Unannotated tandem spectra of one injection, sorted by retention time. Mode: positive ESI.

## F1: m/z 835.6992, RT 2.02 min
184.0790: 100 | 185.0853: 11 | 828.5890: 4

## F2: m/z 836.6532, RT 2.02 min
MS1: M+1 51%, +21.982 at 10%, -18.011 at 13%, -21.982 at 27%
836.6508: 100 | 184.0790: 44 | 185.0833: 1 | 86.0987: 1

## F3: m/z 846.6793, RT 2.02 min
836.6548: 100 | 184.0771: 25 | 705.6216: 3 | 787.4886: 3

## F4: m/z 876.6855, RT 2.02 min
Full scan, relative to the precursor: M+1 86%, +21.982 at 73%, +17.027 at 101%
876.6793: 100 | 184.0771: 50 | 846.6479: 45 | 705.5992: 13 | 821.5851: 13 | 47.9246: 7 | 62.0307: 7 | 80.9186: 7 | 86.1026: 7 | 131.1305: 7 | 161.1607: 7 | 199.0319: 7 | 225.9284: 7 | 317.9012: 7

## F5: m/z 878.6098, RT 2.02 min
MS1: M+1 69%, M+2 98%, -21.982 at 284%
878.5986: 100 | 184.0790: 74 | 876.6834: 28 | 525.8729: 14 | 780.5825: 14 | 861.6188: 14 | 876.5544: 14 | 86.1000: 7 | 102.9396: 7 | 126.9464: 7 | 140.0962: 7 | 147.0436: 7 | 197.1351: 7 | 368.2982: 7

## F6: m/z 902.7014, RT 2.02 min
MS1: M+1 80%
902.7061: 100 | 847.6255: 36 | 878.6360: 36 | 184.0790: 18 | 556.9482: 18 | 603.5857: 18 | 76.8941: 9 | 153.0826: 9 | 188.9579: 9 | 291.9984: 9 | 343.7964: 9 | 396.6858: 9 | 435.2794: 9 | 560.0703: 9

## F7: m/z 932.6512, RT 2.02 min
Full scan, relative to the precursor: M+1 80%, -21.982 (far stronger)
609.9693: 100 | 873.5944: 100 | 889.3203: 100 | 902.7230: 100 | 118.1499: 50 | 184.0676: 50 | 246.8348: 50 | 295.7591: 50 | 298.3072: 50 | 334.1711: 50 | 369.7885: 50 | 381.1384: 50 | 388.1641: 50 | 389.8577: 50

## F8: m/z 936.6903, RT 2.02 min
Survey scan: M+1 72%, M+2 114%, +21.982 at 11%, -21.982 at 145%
936.6813: 100 | 184.0828: 19 | 339.3083: 6 | 577.5560: 6 | 932.6597: 6 | 313.2875: 4 | 918.6353: 4 | 217.0378: 2 | 239.2260: 2 | 270.8751: 2 | 314.7967: 2 | 346.7629: 2 | 346.9540: 2 | 385.1078: 2

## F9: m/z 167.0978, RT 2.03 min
81.0475: 100 | 94.0679: 24 | 122.0665: 20 | 67.0563: 12 | 150.0581: 11 | 77.0396: 5 | 149.0802: 5 | 53.0415: 4 | 80.0536: 4 | 121.0763: 4 | 139.1031: 4 | 54.0379: 3 | 59.0641: 3 | 93.0579: 3

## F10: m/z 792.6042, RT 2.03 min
651.5630: 100 | 792.6075: 73 | 184.0770: 61 | 650.5554: 3 | 86.0986: 2 | 185.0851: 2 | 649.5485: 2

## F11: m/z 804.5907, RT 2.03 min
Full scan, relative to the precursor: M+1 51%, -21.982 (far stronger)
804.5895: 100 | 184.0808: 70 | 651.5559: 20 | 792.6273: 14 | 745.5057: 4 | 663.5781: 3 | 86.1026: 2 | 621.5117: 2

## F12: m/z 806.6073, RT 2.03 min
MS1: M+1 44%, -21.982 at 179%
806.6078: 100 | 184.0789: 52 | 804.5934: 3

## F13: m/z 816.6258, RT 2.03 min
806.6118: 100 | 184.0789: 32 | 675.5676: 2 | 747.5523: 2

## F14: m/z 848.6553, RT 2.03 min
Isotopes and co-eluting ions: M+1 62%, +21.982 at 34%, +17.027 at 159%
848.6645: 100 | 184.0770: 70 | 818.6264: 38 | 707.6198: 9 | 677.5599: 8 | 185.0832: 4 | 813.5798: 4 | 830.5961: 4 | 846.0095: 4 | 155.8702: 2 | 183.8692: 2 | 332.7414: 2 | 338.1183: 2 | 398.3163: 2

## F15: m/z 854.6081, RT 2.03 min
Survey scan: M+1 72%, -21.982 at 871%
854.5990: 100 | 184.0808: 38 | 848.6603: 11 | 795.5421: 5 | 822.5153: 3 | 283.1116: 2 | 627.2674: 2 | 671.5264: 2 | 774.6369: 2 | 836.5729: 2 | 851.9798: 2 | 60.0815: 1 | 86.0934: 1 | 125.0517: 1

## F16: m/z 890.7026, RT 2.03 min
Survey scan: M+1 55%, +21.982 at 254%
890.7032: 100 | 184.0789: 34 | 854.6113: 16 | 185.0813: 2 | 86.1039: 1 | 887.9120: 1

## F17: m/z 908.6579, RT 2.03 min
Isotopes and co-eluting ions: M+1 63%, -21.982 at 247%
908.6562: 100 | 890.6906: 33 | 184.0770: 27 | 477.3849: 2 | 890.5564: 2 | 51.0312: 1 | 125.0046: 1 | 126.9400: 1 | 182.8986: 1 | 294.3226: 1 | 333.3261: 1 | 413.3376: 1 | 431.1080: 1 | 446.5487: 1

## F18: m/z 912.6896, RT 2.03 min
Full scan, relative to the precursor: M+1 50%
912.6894: 100 | 184.0770: 29 | 908.6732: 8 | 185.0813: 1 | 262.0612: 1

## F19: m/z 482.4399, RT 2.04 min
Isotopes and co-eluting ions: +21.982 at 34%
482.4341: 100 | 85.0327: 41 | 184.0751: 18 | 45.0334: 9 | 57.0733: 9 | 60.0837: 9 | 89.0577: 9 | 361.0493: 9 | 386.7198: 9 | 423.3810: 9 | 150.9788: 5 | 153.0964: 5 | 165.8471: 5 | 175.0607: 5

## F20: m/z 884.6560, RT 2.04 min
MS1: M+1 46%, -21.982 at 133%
884.6569: 100 | 184.0808: 26

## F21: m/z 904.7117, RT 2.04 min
884.6611: 100 | 184.0808: 24 | 786.6404: 2 | 845.5558: 2

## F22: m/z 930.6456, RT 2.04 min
930.6472: 100 | 71.9363: 27 | 141.9252: 27 | 184.0846: 27 | 195.0077: 27 | 226.0994: 27 | 455.7035: 27 | 592.0604: 27 | 804.5974: 27 | 832.6509: 27 | 871.5347: 27 | 904.6741: 27 | 196.8608: 14 | 246.9958: 14

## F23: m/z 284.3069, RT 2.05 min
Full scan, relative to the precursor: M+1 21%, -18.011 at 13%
266.2987: 100 | 69.0702: 67 | 284.3098: 67 | 41.0433: 33 | 105.8545: 33 | 136.0685: 33 | 155.0941: 33 | 192.0518: 33 | 209.0709: 33 | 209.7970: 33 | 210.0780: 33 | 46.0015: 29 | 52.9443: 29 | 54.0297: 29

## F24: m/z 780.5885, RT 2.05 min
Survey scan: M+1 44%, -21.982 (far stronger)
780.5829: 100 | 184.0810: 59 | 721.5054: 3 | 86.1001: 2

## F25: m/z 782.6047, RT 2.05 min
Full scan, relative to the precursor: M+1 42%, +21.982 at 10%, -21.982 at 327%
782.6024: 100 | 184.0810: 59 | 780.5908: 6

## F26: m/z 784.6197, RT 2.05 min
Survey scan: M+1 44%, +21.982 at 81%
784.6206: 100 | 184.0810: 61 | 782.6063: 19 | 185.0815: 2

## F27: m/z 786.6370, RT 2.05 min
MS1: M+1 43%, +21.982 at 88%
786.6374: 100 | 184.0810: 57 | 784.6166: 5

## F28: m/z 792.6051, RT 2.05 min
786.6414: 100 | 184.0791: 32 | 792.6164: 17 | 651.5602: 16

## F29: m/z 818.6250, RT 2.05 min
818.6154: 100 | 184.0810: 77 | 651.5602: 33 | 792.6124: 29 | 677.5826: 22 | 86.0975: 2 | 186.0847: 2 | 508.4049: 2 | 603.5515: 2 | 649.5386: 2 | 650.5526: 2 | 759.4582: 2 | 760.6166: 2

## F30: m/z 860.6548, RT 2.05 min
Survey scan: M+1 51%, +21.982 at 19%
860.6583: 100 | 184.0791: 32 | 818.6234: 2 | 86.1001: 1 | 677.5900: 1

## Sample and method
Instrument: ABI Sciex 6600 TripleTOF
Run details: run type: pooled QC; chromatography: Reversed phase; ACQUITY UPLC BEH Amide (100 x 2.1mm,1.7um); sample source: MCF-7 cell; material: Breast cancer cells; treatment: quality control
Data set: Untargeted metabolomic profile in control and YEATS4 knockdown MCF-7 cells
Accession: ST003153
